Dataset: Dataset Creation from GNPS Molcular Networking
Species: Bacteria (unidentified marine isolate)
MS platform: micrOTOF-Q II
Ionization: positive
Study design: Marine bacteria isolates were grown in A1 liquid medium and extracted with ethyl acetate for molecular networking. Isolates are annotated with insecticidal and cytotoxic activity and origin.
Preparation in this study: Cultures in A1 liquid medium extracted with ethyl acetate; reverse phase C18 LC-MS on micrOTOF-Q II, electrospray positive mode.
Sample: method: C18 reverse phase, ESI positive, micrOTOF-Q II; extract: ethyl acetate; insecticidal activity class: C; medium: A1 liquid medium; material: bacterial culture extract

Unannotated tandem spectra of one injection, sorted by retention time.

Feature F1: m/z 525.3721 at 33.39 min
525.375 1000
523.599 440
522.591 377
507.421 173
283.175 92
327.200 83
508.440 39
91.052 36
298.350 34
465.306 34
523.350 33
358.334 31
344.225 31
97.099 30

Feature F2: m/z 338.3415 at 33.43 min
338.343 1000
256.266 160
257.278 30
102.088 14
297.288 8
135.968 7
321.286 7
336.401 7
312.270 6

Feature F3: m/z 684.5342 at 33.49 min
684.530 1000
667.517 158
301.274 109
639.501 90
668.526 62
415.243 40
640.498 34
339.321 29
107.083 26
622.182 26
101.054 25
313.307 25
682.992 24
302.258 23

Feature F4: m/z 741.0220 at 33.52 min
117.092 1000
738.609 831
291.213 827
407.298 667
739.485 658
311.298 607
101.060 489
727.567 425
621.420 402
728.556 365
349.246 352
724.581 311
523.383 283
707.593 260

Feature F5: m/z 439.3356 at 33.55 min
439.338 1000
437.300 105
433.947 22
283.086 21
436.988 21
420.350 19
140.155 18
256.157 17
285.147 16
361.204 14
412.378 14
332.155 13
309.193 12
436.866 12

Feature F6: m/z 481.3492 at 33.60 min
481.352 1000
439.128 116
312.304 87
463.394 72
313.337 57
447.398 56
479.320 51
283.156 50
311.298 50
466.369 48
439.261 46
441.125 46
479.426 41
464.383 40

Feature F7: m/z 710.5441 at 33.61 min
710.544 1000
283.273 195
708.552 195
621.392 144
296.192 120
103.058 108
311.313 108
548.257 105
670.445 105
370.793 103
314.205 101
317.220 101
299.750 99
443.236 95

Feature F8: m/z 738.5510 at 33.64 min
736.526 1000
735.555 645
429.278 550
447.276 436
349.263 384
117.086 379
407.301 375
95.080 365
371.232 341
316.228 322
331.228 313
523.395 308
714.519 299
697.524 284

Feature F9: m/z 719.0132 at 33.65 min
291.213 1000
407.293 698
716.515 615
274.183 577
341.330 571
387.262 551
524.382 539
389.245 532
133.083 526
503.298 481
447.288 461
271.193 442
397.228 423
117.105 404

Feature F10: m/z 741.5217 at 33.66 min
741.526 1000
411.357 518
273.181 504
293.217 464
309.256 441
407.288 400
101.058 373
723.519 373
541.378 364
399.373 359
408.311 327
349.279 323
621.417 300
331.237 295

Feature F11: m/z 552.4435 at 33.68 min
550.628 1000
298.348 102
299.351 28

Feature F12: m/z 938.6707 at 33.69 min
416.311 1000
415.294 604
397.300 391
95.079 264
117.094 264
545.907 249
417.313 223
332.213 218
546.363 208
454.283 198
308.257 188
354.728 188
287.151 173
336.119 157

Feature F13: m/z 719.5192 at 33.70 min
341.345 1000
291.213 595
716.565 474
117.083 416
390.252 399
407.301 381
503.307 376
329.245 364
545.352 353
355.234 347
531.389 341
309.217 318
310.279 306
308.730 295

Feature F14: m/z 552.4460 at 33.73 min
550.627 1000
298.346 114
299.346 28

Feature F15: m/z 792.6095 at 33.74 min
130.160 1000
131.164 332
311.324 219
347.730 203
88.106 191
287.201 180
698.379 168
131.094 164
302.064 164
593.370 160
598.437 160
720.537 160
359.350 152
358.386 148

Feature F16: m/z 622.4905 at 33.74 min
577.466 1000
313.299 776
620.595 480
578.620 448
267.274 440
605.446 416
105.067 408
350.264 408
311.297 392
619.466 392
383.364 368
323.220 360
503.315 360
109.078 352

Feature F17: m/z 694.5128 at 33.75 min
309.252 1000
311.290 858
291.200 615
115.073 609
692.534 598
273.183 592
465.343 521
523.365 432
692.690 373
679.493 361
407.287 343
283.274 337
298.238 337
307.248 320

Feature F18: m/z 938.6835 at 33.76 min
416.308 1000
417.309 310
415.307 266
398.297 161
413.267 138
760.631 138
97.021 124
273.180 121
369.761 117
398.414 114
641.872 86
655.665 84
95.085 82
397.298 82

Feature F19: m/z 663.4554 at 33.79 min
663.459 1000
283.263 847
607.387 667
327.081 500
383.143 491
311.294 446
661.470 339
608.392 265
439.209 259
551.323 204
552.327 188
284.269 154
477.267 119
384.153 118

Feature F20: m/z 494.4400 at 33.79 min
492.443 1000
343.319 940
327.136 391
354.336 391
492.822 368
312.327 361
419.431 361
109.095 338
344.317 323
133.083 308
270.311 308
272.306 308
285.270 278
339.217 278

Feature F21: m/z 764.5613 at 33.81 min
102.126 1000
101.068 402
103.130 184
283.257 58
369.370 39
359.257 34
284.264 31
130.106 30
128.081 26
421.251 24
663.425 24
399.290 23
321.748 23
322.247 23

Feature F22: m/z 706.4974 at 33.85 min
663.452 1000
664.457 471
439.202 453
495.266 310
383.140 250
607.386 164
440.202 136
496.267 136
665.458 87
384.141 69
608.398 68
327.076 65
706.506 54
551.322 25

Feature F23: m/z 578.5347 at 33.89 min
369.380 1000
301.273 929
561.524 874
562.500 851
576.554 536
309.313 496
311.322 457
383.339 386
309.188 378
105.079 331
283.260 323
143.103 315
360.326 299
575.507 291

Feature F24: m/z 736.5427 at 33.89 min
733.541 1000
663.455 962
736.546 852
734.548 792
495.269 507
664.463 472
439.205 458
383.145 261
262.191 256
310.211 243
608.380 226
369.371 208
101.054 181
344.270 156

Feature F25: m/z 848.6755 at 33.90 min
323.217 1000
327.331 926
503.317 796
186.219 759
341.349 741
327.195 685
516.430 685
482.815 648
521.308 648
835.538 648
572.918 629
573.869 629
533.474 537
488.290 519

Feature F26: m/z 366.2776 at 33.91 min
366.277 1000
364.373 229
243.145 93
130.056 79
338.276 79
168.093 64
321.238 62
364.007 35
364.208 26

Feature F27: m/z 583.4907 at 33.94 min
583.488 1000
556.343 18
283.268 16
522.483 15
556.859 15
371.226 15
366.236 14
117.091 13
293.187 13
502.335 13
565.441 13
580.547 13
301.270 12
273.209 11

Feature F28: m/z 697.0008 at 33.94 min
117.090 1000
311.298 917
273.177 667
291.220 625
440.206 600
683.550 575
115.069 558
694.408 550
349.265 542
603.402 534
439.191 517
694.605 492
659.954 483
269.283 458

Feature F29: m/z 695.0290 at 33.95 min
117.091 1000
349.254 730
291.217 684
311.300 616
309.273 532
465.332 490
407.291 473
693.527 388
439.259 350
425.305 321
487.344 321
371.242 312
663.447 312
495.264 308

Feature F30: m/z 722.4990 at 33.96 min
663.453 1000
439.210 464
664.454 461
685.434 458
495.266 299
607.387 187
440.209 149
496.261 141
383.138 126
608.394 61
665.458 50
497.268 45
384.140 44
328.077 36
